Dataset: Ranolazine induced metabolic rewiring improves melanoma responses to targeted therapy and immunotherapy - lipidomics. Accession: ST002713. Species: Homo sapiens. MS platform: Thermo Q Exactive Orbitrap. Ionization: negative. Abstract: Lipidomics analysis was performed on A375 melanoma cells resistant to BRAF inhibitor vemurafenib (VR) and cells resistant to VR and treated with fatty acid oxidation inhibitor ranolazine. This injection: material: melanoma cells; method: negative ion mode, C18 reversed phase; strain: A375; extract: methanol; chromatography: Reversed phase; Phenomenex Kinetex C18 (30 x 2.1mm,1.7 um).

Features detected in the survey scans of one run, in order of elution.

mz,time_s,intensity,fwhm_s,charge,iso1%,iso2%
375.2397,272,2.9e4,8,-,-,-
535.2773,272,2.7e4,12,-,-,-
450.1985,272,2.7e4,11,-,-,-
300.1540,272,2.5e4,5,-,-,-
347.2082,272,2.3e4,5,-,-,-
353.2704,273,3.1e4,20,-,-,-
135.0442,273,2.5e4,2,-,-,-
193.0866,273,2.4e4,7,-,-,-
469.2803,273,2.4e4,3,-,-,-
216.0130,273,2.3e4,5,-,-,-
568.2629,273,2.3e4,3,-,-,-
151.0868,273,2.2e4,3,-,-,-
499.2555,273,3.6e4,30,-,-,-
429.1770,273,3.6e4,30,-,-,-
329.1759,273,3.3e4,34,-,-,-
453.2348,273,3.3e4,21,-,-,-
371.1356,273,2.8e4,26,-,-,-
579.5367,273,2.6e4,4,-,-,-
481.4272,273,2.5e4,5,-,-,-
323.1505,273,2.4e4,3,-,-,-
367.2497,273,2.4e4,11,-,-,-
531.2446,274,2.6e4,4,-,-,-
162.0189,274,2.3e4,4,-,-,-
554.2828,274,2.2e4,3,-,-,-
292.0259,274,3.3e4,5,-,-,-
475.2923,274,3.2e4,30,-,-,-
559.2761,274,2.5e4,7,-,-,-
239.2019,274,2.4e4,7,-,-,-
340.2944,274,2.4e4,6,-,-,-
127.0389,274,2.3e4,2,-,-,-
194.0490,275,3.3e4,29,-,-,-
421.2098,275,3.2e4,23,-,-,-
570.2779,275,3.0e4,5,-,-,-
397.2966,275,3.0e4,20,-,-,-
531.3181,275,2.9e4,6,-,-,-
377.1828,275,2.8e4,23,-,-,-
499.2923,275,2.7e4,19,-,-,-
183.1385,275,2.6e4,4,-,-,-
242.1115,275,2.8e4,7,-,-,-
295.1556,275,2.5e4,3,-,-,-
